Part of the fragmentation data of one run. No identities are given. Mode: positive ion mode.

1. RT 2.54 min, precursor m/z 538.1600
M/Z Int.
521.1442 100
520.2319 15
519.3282 4
505.1849 36
283.0165 12
282.0648 5
281.0368 9

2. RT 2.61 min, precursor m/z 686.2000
M/Z Int.
674.4683 25
669.3620 15
668.3271 12
626.4608 4
431.1411 100
430.1883 30
429.1473 30
357.0733 15
356.1931 5
343.0674 6
341.0196 16

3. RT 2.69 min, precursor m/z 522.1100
M/Z Int.
522.1056 100
505.0983 8
504.0949 34
478.1149 2
108.0444 7

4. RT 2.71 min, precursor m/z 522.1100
M/Z Int.
513.7852 11
512.5641 5
505.9942 5
505.0873 100
504.1425 52
503.1567 22
500.8840 5
478.2487 6

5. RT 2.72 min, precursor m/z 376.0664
M/Z Int.
359.0773 5
323.0184 100
243.8114 11
241.8125 20
239.8120 7
108.0441 9

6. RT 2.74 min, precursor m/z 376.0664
M/Z Int.
359.0313 100
358.1386 20
357.2533 8
341.0035 43
316.1837 5

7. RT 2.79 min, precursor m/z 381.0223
M/Z Int.
364.1469 23
363.1259 100
362.2244 14
345.3366 7
338.1504 5
337.1315 10
336.1253 5
321.2982 5
307.2563 4
243.9903 4

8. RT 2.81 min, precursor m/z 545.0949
M/Z Int.
545.0872 100
489.8250 13
388.3213 12
383.1341 11
217.9176 12

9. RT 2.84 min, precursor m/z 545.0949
M/Z Int.
539.8701 6
536.7103 8
535.8947 12
531.7250 8
528.1879 61
527.1995 100
526.3881 29
523.3192 6
518.0840 7
514.2368 9
502.3389 6
501.0211 28
485.3053 9
469.5422 9
458.1398 10
443.9589 8
439.4005 7
413.2766 6
387.2452 5
370.2309 6
356.4036 10
355.2839 9

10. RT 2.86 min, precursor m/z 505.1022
M/Z Int.
496.8597 6
496.2141 33
494.0208 10
489.1234 25
488.1765 49
487.2380 100
486.2570 33
477.8571 8
477.0646 9
470.0863 11
461.1203 15
460.4485 18
417.0269 8
411.9941 19
374.3799 7
342.9413 9
340.9728 8
323.0975 7
283.2036 18
280.9781 10
221.2379 6
108.0160 47

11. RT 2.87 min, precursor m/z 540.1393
M/Z Int.
523.9116 14
503.9927 36
491.0629 6
486.9668 9
480.9407 50
462.9283 100
462.4549 6
357.9601 6
348.9650 6
348.8454 5
301.0610 9
299.0622 6
233.1473 6
166.1484 5
150.8792 5
150.0126 6
149.0445 10
133.0433 5

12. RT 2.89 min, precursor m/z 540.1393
M/Z Int.
532.1185 8
530.8773 5
528.3126 4
523.9704 4
523.1512 100
522.0485 80
507.1244 23
495.9926 8
283.0856 7

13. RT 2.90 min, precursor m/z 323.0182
M/Z Int.
323.0185 100
305.0268 3
304.0236 10
295.0235 4
279.0303 1
251.0341 3
223.0383 1
175.0034 1
98.9842 1

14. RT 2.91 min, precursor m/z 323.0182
M/Z Int.
306.0551 16
305.1194 100
304.2658 14
295.1432 11
288.0364 7
287.2971 14
279.0887 11
277.3151 7
263.1645 14
211.0375 6
210.1147 5
186.7845 6
182.9167 6
176.0853 5
149.9427 4

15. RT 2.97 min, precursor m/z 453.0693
M/Z Int.
444.4565 15
443.4058 5
437.0931 12
436.1717 100
435.3415 85
434.5087 38
411.2344 9
410.1303 6
409.2687 7
408.3064 8
407.2483 4
352.0093 12
345.0616 8
344.0028 21
297.2257 4
255.0454 6
242.0269 4
227.1206 7
210.2599 5

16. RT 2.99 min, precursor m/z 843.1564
M/Z Int.
808.1188 35
412.0448 100
411.0604 74

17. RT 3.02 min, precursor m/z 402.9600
M/Z Int.
402.9574 100
386.9317 12
385.0862 3
344.9758 3
284.2668 8
283.2630 57

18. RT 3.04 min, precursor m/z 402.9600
M/Z Int.
387.9617 23
387.1189 7
386.2070 15
385.2130 38
384.4613 20
367.3954 5
359.1071 10
357.2436 6
284.2373 16
283.2183 100

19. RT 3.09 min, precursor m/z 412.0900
M/Z Int.
395.2162 100
394.2832 96
393.2911 17
384.2757 6
377.2802 7
376.1466 10
370.1589 22
369.2776 13
368.2284 7
367.2073 5
354.9641 6
350.3087 6
349.3536 6
340.6768 7
327.1620 6
324.1262 10
323.2921 8
311.3045 8
299.3630 7
281.2774 5
226.9699 5
205.0524 5

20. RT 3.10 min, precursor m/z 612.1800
M/Z Int.
612.1717 12
417.0360 5
413.0754 12
402.9815 9
357.0669 63
356.0703 25
355.0693 44
301.0571 9
300.0623 6
299.0605 12
287.0063 17
286.0086 7
285.0096 19
283.0467 6
281.0512 7
239.0945 11
223.0805 8
221.0840 16
201.0982 5
200.0943 100
149.0447 15
91.0572 6

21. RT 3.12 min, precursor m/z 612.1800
M/Z Int.
600.9294 6
596.0663 6
595.2411 21
594.1337 15
579.1564 13
503.9533 5
356.9966 100
356.0186 46
355.0179 60
221.0852 4

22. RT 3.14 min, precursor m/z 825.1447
M/Z Int.
817.2681 28
816.2602 5
807.9117 77
806.9426 100
803.0127 6
790.1743 22
780.5859 7
765.5637 7
743.3864 16
727.4882 6
711.0309 6
689.0267 17
660.6008 6
653.7864 6
619.1801 8
567.6042 6
565.3854 8
542.3777 6
541.4025 6
504.2117 20
446.2047 7
303.0682 6

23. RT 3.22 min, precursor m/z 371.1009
M/Z Int.
371.0999 5
355.0694 7
325.3279 7
310.3107 4
299.0609 9
285.0093 100
268.9781 10
268.2640 7
266.9982 5
149.0445 8
128.9532 11
111.0440 5
91.0575 16

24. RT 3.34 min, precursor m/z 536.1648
M/Z Int.
520.9182 5
415.0364 34
359.0286 14
344.9766 24
341.0176 7
299.0617 100
281.0511 61
239.0950 6
223.0637 9
221.0845 10
167.0554 14
149.0449 42

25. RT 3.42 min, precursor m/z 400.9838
M/Z Int.
391.3655 6
385.8944 72
384.1962 15
383.3400 85
382.3145 24
365.3413 16
359.1557 5
357.2306 5
355.4099 9
341.3056 8
312.3366 13
311.3309 77
301.1066 19
300.1360 39
299.2213 25
297.2576 7
284.2069 23
283.2303 100
281.2974 9
255.1849 8
201.1338 6
199.1360 9

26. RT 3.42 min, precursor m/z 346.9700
M/Z Int.
329.0513 50
311.0413 10
271.9582 4
269.9774 11
254.0455 5
239.0814 9
109.0475 8
108.0443 100

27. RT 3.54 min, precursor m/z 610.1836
M/Z Int.
418.9946 8
415.0362 8
400.9847 10
355.0699 100
344.9766 6
299.0615 20
285.0096 35
281.0512 13
239.0951 14
221.0844 25
149.0449 13

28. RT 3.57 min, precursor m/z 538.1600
M/Z Int.
522.9161 37
521.9182 58
460.9510 53
417.0349 22
361.0248 16
346.9736 51
345.9779 15
344.9759 20
343.0159 7
301.0586 100
300.0623 43
299.0616 82
283.0482 59
282.0509 29
281.0508 51
225.0441 8
221.0844 13
167.0554 33
151.0416 23
150.0437 10
149.0449 90
91.0575 10

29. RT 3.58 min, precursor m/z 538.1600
M/Z Int.
521.1284 100
520.2319 12
505.0980 39
283.0300 12
281.9885 6
281.0030 9

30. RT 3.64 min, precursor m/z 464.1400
M/Z Int.
446.0009 41
404.9394 100
380.3133 9
361.0298 11
354.7594 10
258.0586 9
242.8452 11
213.7631 8
202.2127 10
159.0646 10
136.0387 10
99.0037 9

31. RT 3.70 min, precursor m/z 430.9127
M/Z Int.
421.7520 4
413.1936 17
412.2389 5
342.9862 49
342.0062 52
340.9926 20
320.8834 100
318.8759 53
312.2869 8
311.2709 35
294.8997 12
210.9738 6
208.9169 8
158.9225 70

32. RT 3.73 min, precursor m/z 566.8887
M/Z Int.
558.1914 8
549.3271 21
548.2895 8
531.7632 9
464.7057 4
430.8567 100
403.8334 8

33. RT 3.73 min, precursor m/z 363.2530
M/Z Int.
344.9758 100
326.9653 12
251.0460 4
201.0363 19
185.0418 6
149.0231 33
128.9534 8

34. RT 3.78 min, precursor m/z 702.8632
M/Z Int.
695.1035 11
686.5678 32
685.4922 53
684.4629 22
668.3984 15
659.3585 25
658.5884 31
642.6530 13
640.6721 25
597.5023 14
589.3235 12
566.8382 39
550.7902 14
539.5453 15
446.0607 14
442.3752 15
431.0113 100
428.8800 11
397.1415 13
339.2882 16
297.0493 14
158.9495 14

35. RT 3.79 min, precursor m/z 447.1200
M/Z Int.
361.0252 100
360.0276 14
359.0277 19
343.0156 47
342.0202 10
341.0186 6
326.9852 11
227.0397 5
225.0430 6
175.8141 4
174.9376 29
150.0432 5
149.0448 31
128.9533 16
91.0576 8

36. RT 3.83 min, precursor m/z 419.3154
M/Z Int.
410.8368 5
410.0753 6
403.0587 11
402.1839 57
401.1398 80
398.7719 5
375.3840 7
373.2674 6
347.1882 5
327.2783 5
293.1833 29
286.9057 5
283.0899 4
275.1194 100
273.9978 5
149.0578 10
127.1414 47

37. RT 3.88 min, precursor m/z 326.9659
M/Z Int.
326.9626 23
177.1122 19
133.0859 100
98.9843 10

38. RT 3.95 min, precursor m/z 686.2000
M/Z Int.
674.5660 10
669.4200 8
668.3770 6
431.0543 100
430.1099 29
429.1251 39
357.0314 12
356.0511 7
355.1436 9
343.0388 8
340.9614 9

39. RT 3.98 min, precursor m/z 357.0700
M/Z Int.
348.7855 59
347.9254 21
341.0776 5
340.1266 20
339.1578 100
329.1921 7
327.1611 8
322.3427 5
321.0133 8
311.2705 9
297.1805 9
287.1518 6
283.1348 6
268.9595 41
267.1133 9
265.2850 10
254.1967 10
250.9228 5
245.0907 23
227.0757 7
133.1387 10
115.0938 10

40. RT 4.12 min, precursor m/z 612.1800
M/Z Int.
420.9917 9
417.0338 7
402.9822 10
357.0672 100
356.0701 36
355.0696 60
301.0591 17
300.0627 6
299.0620 16
287.0063 27
286.0104 13
285.0092 35
283.0487 9
281.0516 13
241.0920 7
239.0950 14
223.0806 14
222.0840 7
221.0842 30
167.0550 6
151.0413 7
149.0449 23

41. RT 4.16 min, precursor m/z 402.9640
M/Z Int.
394.0827 4
387.9837 24
387.0434 7
386.2370 49
385.1908 77
384.2248 10
373.2076 4
367.4411 5
284.2475 26
283.2192 100
267.2749 4

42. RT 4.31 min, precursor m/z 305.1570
M/Z Int.
296.6899 5
288.1529 11
287.1388 100
277.2957 8
275.2339 6
269.2613 6
259.2949 18
245.2182 5
241.8604 6
230.1732 5
193.1158 8
137.0486 7

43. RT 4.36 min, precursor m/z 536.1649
M/Z Int.
415.0367 34
359.0286 15
344.9767 24
341.0179 7
299.0617 100
281.0511 65
239.0951 5
223.0637 9
221.0846 9
167.0555 15
149.0449 45

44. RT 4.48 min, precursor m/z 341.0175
M/Z Int.
326.0915 26
324.9637 7
324.3359 24
323.1755 100
322.2529 34
305.2484 7
297.1708 7
295.1731 9
283.1716 19
279.1081 10
276.8472 26
267.2246 7
265.2401 8
239.1592 11
235.0786 15
221.1963 14
210.1374 7
191.1552 10
177.1649 31
147.0399 8
133.0178 23
89.0761 7

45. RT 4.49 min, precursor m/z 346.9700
M/Z Int.
329.0515 44
311.0411 10
271.9583 5
269.9775 9
254.0447 6
239.0821 5
221.1509 4
151.0724 8
139.0725 10
109.0474 5
108.0443 100

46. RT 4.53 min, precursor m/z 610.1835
M/Z Int.
418.9943 6
415.0358 8
400.9843 8
355.0695 100
344.9759 5
299.0612 20
285.0092 35
281.0508 12
239.0945 13
221.0842 25
149.0447 13

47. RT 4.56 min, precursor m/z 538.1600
M/Z Int.
522.9162 12
521.9185 16
460.9501 14
417.0344 57
416.0365 9
415.0355 10
361.0262 18
346.9738 34
345.9776 10
344.9762 12
343.0149 11
301.0589 100
300.0621 45
299.0615 90
283.0482 56
282.0515 27
281.0509 52
223.0671 10
221.0846 11
167.0555 24
151.0417 14
149.0448 70

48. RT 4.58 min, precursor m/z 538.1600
M/Z Int.
521.1376 100
520.2778 9
505.1201 39
283.0275 12
281.9975 5
281.0208 9

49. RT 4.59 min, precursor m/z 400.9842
M/Z Int.
400.9843 100
384.9536 2
383.3261 1
344.9789 1
341.1351 1
312.2971 2
311.2946 8
284.2667 1
283.2629 10
281.2464 1
179.0684 1
163.0726 3
133.0857 1
131.0709 1

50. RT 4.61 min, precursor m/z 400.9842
M/Z Int.
396.8196 12
396.1081 10
392.6824 100
388.8234 8
386.0084 30
384.2390 55
383.3151 94
382.3218 24
380.0646 9
371.1945 33
365.2576 11
355.3276 14
341.1412 27
312.2903 9
311.3076 50
301.2314 13
300.1723 33
299.2126 26
284.2710 7
283.2937 52
281.2182 9
201.1097 6

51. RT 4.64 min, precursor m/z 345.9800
M/Z Int.
328.0875 5
328.0509 100
310.0406 22
270.9572 9
268.9781 25
239.0812 6
108.0443 59

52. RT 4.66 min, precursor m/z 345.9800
M/Z Int.
339.9848 8
329.1216 17
328.0696 100
327.3305 15

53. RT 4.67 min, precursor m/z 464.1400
M/Z Int.
446.0067 34
404.9405 100
376.3784 15
368.8654 12
322.8245 67
306.8487 26
184.0736 30
180.8941 47
99.8891 13

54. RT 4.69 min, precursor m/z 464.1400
M/Z Int.
460.4839 6
458.1688 35
455.5476 31
454.7196 4
452.8726 18
447.1394 100
446.1733 34
442.3859 5
434.2209 14
429.1896 4
420.4770 13
403.8512 8

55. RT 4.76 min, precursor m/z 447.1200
M/Z Int.
438.9526 5
437.9372 21
431.0653 100
430.1585 10
429.1937 17
417.2555 7
343.0598 5
174.9177 14

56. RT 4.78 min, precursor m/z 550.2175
M/Z Int.
541.3876 12
539.7815 8
538.7163 5
533.2344 100
532.2867 59
522.1656 5
520.2630 10
515.3175 9
514.1536 5
508.1351 4
506.3604 4
499.1834 6
461.2189 5
443.1474 16
369.1389 24
295.0612 19
239.1633 5
221.0088 37

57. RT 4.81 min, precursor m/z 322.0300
M/Z Int.
305.0916 100
304.1405 55
286.9292 87
277.2466 6

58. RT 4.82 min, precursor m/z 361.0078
M/Z Int.
344.9746 100
326.9643 16
307.3095 12
301.1389 15
241.8137 21
239.0524 19
187.0832 12
151.0730 33
151.0389 11
129.1705 11
119.0854 44
118.1435 10
118.1382 10

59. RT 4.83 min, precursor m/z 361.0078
M/Z Int.
352.1450 8
345.0212 11
344.1570 18
343.1754 100
339.7479 8
331.2328 5
329.1010 10
326.9605 58
325.3952 14
301.2756 7
273.0789 6

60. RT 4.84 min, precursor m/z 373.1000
M/Z Int.
373.1018 9
357.0668 20
311.2939 5
287.0059 36
286.0083 7
285.0093 9
284.2661 22
283.2629 100
255.2306 5
239.8116 8
187.0962 29
169.0852 6
151.0726 5
134.0896 5
111.0441 9
91.0576 8

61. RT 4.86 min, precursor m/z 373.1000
M/Z Int.
368.1134 5
367.4500 9
357.0367 100
356.1744 33
355.2357 25
284.1952 7
283.1956 14

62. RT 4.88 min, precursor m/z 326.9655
M/Z Int.
326.9641 100
311.9411 2
310.1558 2
308.0626 3
285.0107 2
221.1035 2
213.1100 2
177.1123 7
174.9924 7
151.0729 4
134.0893 2
133.0860 48
98.9843 22

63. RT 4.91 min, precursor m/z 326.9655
M/Z Int.
318.1936 7
310.1239 14
309.1199 74
308.1394 10
297.0927 5
283.2020 10
279.2235 4
267.1961 6
265.1290 6
250.9370 100
239.1032 18
221.0567 42
177.0488 36
174.9969 12
133.0157 65
89.0567 20

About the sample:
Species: Homo sapiens
Mass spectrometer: LTQ Orbitrap Velos
Preparation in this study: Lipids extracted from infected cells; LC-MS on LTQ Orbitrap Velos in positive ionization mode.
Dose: MOI 5
Time: 48 h post-infection
Material: cells
Treatment: icSARS-CoV delta ORF6 mutant infection
Method: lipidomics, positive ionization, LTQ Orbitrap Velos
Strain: 2B4
Data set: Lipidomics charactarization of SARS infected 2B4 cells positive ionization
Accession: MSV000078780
